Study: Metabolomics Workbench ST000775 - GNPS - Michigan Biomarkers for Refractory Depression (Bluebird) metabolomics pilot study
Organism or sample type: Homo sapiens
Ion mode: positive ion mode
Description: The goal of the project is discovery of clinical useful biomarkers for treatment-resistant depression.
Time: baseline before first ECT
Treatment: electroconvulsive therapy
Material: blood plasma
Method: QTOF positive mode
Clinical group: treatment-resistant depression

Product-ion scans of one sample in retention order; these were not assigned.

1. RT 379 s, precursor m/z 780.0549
Top: 758.568 759.572
High: 184.074 760.576
Mid: 185.077 597.485 721.480
Low: 186.078 575.502 761.577

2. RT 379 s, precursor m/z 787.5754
Top: 787.584
High: 758.568 782.565
Mid: 184.073
Low: 185.074 186.077 187.079 188.084 646.488 664.505 759.568 783.544 783.579 785.034

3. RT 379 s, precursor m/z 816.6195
Top: 758.566
Mid: 184.073 816.617

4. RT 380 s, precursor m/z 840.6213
Top: 782.566
Mid: 184.073 840.618

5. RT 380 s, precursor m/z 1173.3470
Top: 758.565 782.570
High: 780.545 806.567
Mid: 184.072 759.553 780.570 781.555 783.570 804.552 805.556 808.586 830.555 1173.364
Low: 722.470 759.592 770.572 772.572 781.594 784.556 784.599 794.585 805.510 807.553 807.577 829.525 829.559 830.576

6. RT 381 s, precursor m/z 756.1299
Top: 184.074
Low: 124.994 185.076 185.937 494.302 754.120

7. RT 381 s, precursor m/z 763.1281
Top: 184.073 186.077
High: 185.076
Mid: 187.079
Low: 86.097 125.000 188.082 760.125

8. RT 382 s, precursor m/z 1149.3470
Top: 758.567 782.565
Mid: 184.073 759.570 780.546 781.554 1149.339
Low: 760.570 783.569 808.581

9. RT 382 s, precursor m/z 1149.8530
Top: 758.567 782.567
High: 759.569 783.570
Mid: 184.073
Low: 760.570 780.548 781.546 784.575 1149.841

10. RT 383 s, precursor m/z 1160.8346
Top: 758.568 780.551 782.569
High: 759.569 781.556 804.551 805.546 1160.846
Mid: 184.073 770.571 783.586 806.561
Low: 597.479 621.478 621.520 717.598 721.470 722.484 745.482 746.489 760.562 760.586 772.592 784.576 785.591 806.594 808.569 809.579

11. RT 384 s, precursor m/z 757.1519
Top: 184.073
Mid: 185.075
Low: 86.097 124.999 186.075 502.314

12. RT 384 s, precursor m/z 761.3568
Top: 184.073
High: 185.076 186.078
Low: 125.000 187.081 746.569 758.569 759.130

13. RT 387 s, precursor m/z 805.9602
Top: 184.073 784.582 785.586
High: 786.589
Mid: 185.076 623.498 747.493 747.571
Low: 125.001 601.519 622.486 746.480 758.565 759.572 760.575 782.569 783.572 787.601 803.972

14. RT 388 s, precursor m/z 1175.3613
Top: 758.568 784.582 808.582
High: 782.566 785.584
Mid: 184.073 759.570 780.548 783.568 806.567 807.571 809.587 1175.353
Low: 746.567 747.573 760.574 781.550 786.583 810.578 834.603

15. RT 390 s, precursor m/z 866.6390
Top: 808.583
Mid: 184.073 866.635

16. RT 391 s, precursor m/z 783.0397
Top: 184.074
Mid: 185.076 758.567 780.550
Low: 86.097 125.000 759.570 781.064

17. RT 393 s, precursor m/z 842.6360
Top: 784.582
Mid: 184.074 842.636

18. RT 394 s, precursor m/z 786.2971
Top: 184.073
High: 185.076
Mid: 186.078 784.057
Low: 86.098 125.000

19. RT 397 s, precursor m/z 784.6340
Top: 184.074
High: 782.066
Mid: 125.001 184.964
Low: 86.098 166.064 184.850 185.072 185.169 496.341 522.353 528.342 601.519 766.569 767.573

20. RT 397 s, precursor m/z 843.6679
Top: 785.587
Mid: 184.074 784.583
Low: 185.077

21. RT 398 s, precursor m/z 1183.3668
Top: 766.573 784.586 1183.352
High: 184.076 758.567 772.587 773.591 782.569 785.587 786.596 796.581 808.586 809.586 810.605
Mid: 731.600 732.593 732.608 759.572 772.613 774.598 792.583 793.596 797.579 797.606 806.569 812.579 818.598 834.611

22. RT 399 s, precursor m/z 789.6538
Top: 731.604
High: 184.073
Mid: 730.485 772.580
Low: 185.076 186.078 606.492 713.582 729.482 773.593 784.586

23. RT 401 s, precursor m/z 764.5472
Top: 764.554
High: 579.533
Mid: 623.502 705.481
Low: 146.981 184.073 185.076 186.078 253.251 279.270 327.289 340.286 559.505 581.486 734.576 742.575 743.574 756.549

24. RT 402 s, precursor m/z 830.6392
Top: 772.583
High: 830.634
Mid: 184.073
Low: 647.501 771.487

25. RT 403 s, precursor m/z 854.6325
Top: 796.585
High: 854.638
Mid: 184.073
Low: 795.599

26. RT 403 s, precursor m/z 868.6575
Top: 810.599
Mid: 184.073 868.649

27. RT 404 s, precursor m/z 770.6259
Top: 184.073
High: 185.076 760.579 761.587 762.588
Mid: 186.077 763.586
Low: 125.000 768.111

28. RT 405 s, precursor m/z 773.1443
Top: 184.073 760.583 768.586
Mid: 185.076 761.585 769.599
Low: 86.098 125.000 762.589 763.596 767.578 770.109

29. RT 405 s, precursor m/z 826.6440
Top: 768.586
High: 826.634
Mid: 184.073

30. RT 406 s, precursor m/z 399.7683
Top: 321.210
High: 399.769
Mid: 163.016 295.192 339.221
Low: 86.097 110.974 124.999 166.058 240.027 319.206 321.237 322.216 340.223

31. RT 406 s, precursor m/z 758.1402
Top: 184.073
Mid: 185.076
Low: 86.097 125.000 739.605 740.612 756.164

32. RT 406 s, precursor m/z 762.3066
Top: 184.073
High: 185.076
Mid: 125.000 186.078 760.137
Low: 86.098 497.343 498.346 760.580

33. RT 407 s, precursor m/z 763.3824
Top: 184.073
High: 185.076 186.078
Low: 125.000 187.080 761.138

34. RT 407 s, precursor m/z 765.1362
Top: 184.073 185.076 186.078 580.539
High: 579.537
Mid: 187.079 746.586 761.599 762.134
Low: 125.000 188.077 340.275 579.573 580.581 623.488 624.484 624.510 744.591 751.619 760.584 762.192 763.591

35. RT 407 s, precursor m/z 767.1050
Top: 184.073
Mid: 185.075 625.516 626.518
Low: 86.097 125.000 480.353 526.323 527.332 760.583 765.103 765.138

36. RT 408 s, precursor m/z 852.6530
Top: 794.603
Mid: 184.073 852.650

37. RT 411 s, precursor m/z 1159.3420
Top: 760.582 761.587 762.588 1159.349
High: 763.594
Mid: 184.073 798.591 834.600
Low: 504.340 764.584 770.593 771.616 772.575 779.549 782.564 783.580 786.571 786.599 786.623 794.594 795.607 796.590 796.610 797.607 798.539 808.584 835.617 857.560

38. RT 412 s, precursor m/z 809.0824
Top: 184.073
High: 760.579
Mid: 185.078 625.513 626.520 749.511 750.512 761.589 782.561 783.566 809.082
Low: 125.000 146.981 599.494 600.507 673.521 674.523 723.498 724.498 763.585 784.592 786.613 787.607 788.600 797.503 798.499 806.957 807.009

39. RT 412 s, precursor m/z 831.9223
Top: 184.073 810.601 811.603
Mid: 185.076 649.510 773.512 773.582 812.605
Low: 124.998 186.080 627.532 772.561 773.619 786.593 786.620 787.612 808.977 809.588 811.407

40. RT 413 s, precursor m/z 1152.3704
Top: 760.581
High: 761.597 782.563 786.602 1152.362
Mid: 184.072 734.571 758.550 758.598 782.538 782.592 783.553 783.579 783.615 784.580 792.569 810.606 834.607
Low: 599.481 733.601 756.578 757.619 758.573 762.583 784.536 785.111 787.578 810.568

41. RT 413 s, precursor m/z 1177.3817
Top: 760.586
High: 761.583 782.565 786.603 810.597 834.594 1177.369
Mid: 184.073 758.566 762.581 783.575 784.567 784.601 787.596 808.582 811.603 833.581
Low: 748.581 749.579 772.601 783.541 783.619 788.605 808.550 812.588 832.557 832.581 835.600

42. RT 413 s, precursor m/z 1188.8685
Top: 760.587 786.597 810.601 1188.876
High: 184.073 761.582 770.599 782.555 787.599 794.602 795.603 811.601
Mid: 745.597 746.613 762.582 771.595 772.598 780.586 782.590 786.631 796.607 798.590 806.569 806.622 808.570 832.602 833.583 835.594

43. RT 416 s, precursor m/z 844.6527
Top: 786.597
Mid: 184.073 844.649

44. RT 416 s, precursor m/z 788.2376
Top: 184.073
High: 185.076
Mid: 125.000 186.077 786.064
Low: 86.098 525.374 785.072

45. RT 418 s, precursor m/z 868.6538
Top: 810.597
Mid: 184.073 868.650

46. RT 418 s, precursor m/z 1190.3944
Top: 786.595 808.578
High: 1190.379
Mid: 184.073 749.501 760.578 774.596 787.598 809.587 810.592
Low: 625.508 771.619 772.601 782.575 783.562 784.584 788.599 805.985 811.590 833.576 834.589

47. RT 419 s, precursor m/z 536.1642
Top: 281.052 536.165
High: 415.037 503.108 519.138
Mid: 147.066 221.085 299.062 326.967 341.018
Low: 73.049 149.045 207.031 223.065 248.989 265.021 297.082 324.987 344.973 355.067 359.030 399.008

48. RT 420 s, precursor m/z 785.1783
Top: 184.073
Mid: 185.077 760.590 761.591 782.564 783.570
Low: 125.000 766.574

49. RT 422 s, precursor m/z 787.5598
Top: 184.073
High: 185.075 785.072
Mid: 125.000 184.963
Low: 86.098 184.850 503.330 524.368 525.372 604.535

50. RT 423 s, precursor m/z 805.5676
Top: 805.573
Mid: 184.073 502.328 506.358 786.597 787.600
Low: 125.001 185.074 443.252 503.329 504.313 504.346 603.534 604.529 605.200 622.499 663.436 663.932 664.262 665.448 745.529 746.516 747.585 765.482 782.572 782.612 783.558 783.601

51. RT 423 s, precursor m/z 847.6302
Top: 789.608
Mid: 184.073 788.606
Low: 185.076 186.078 569.341 786.600 787.594
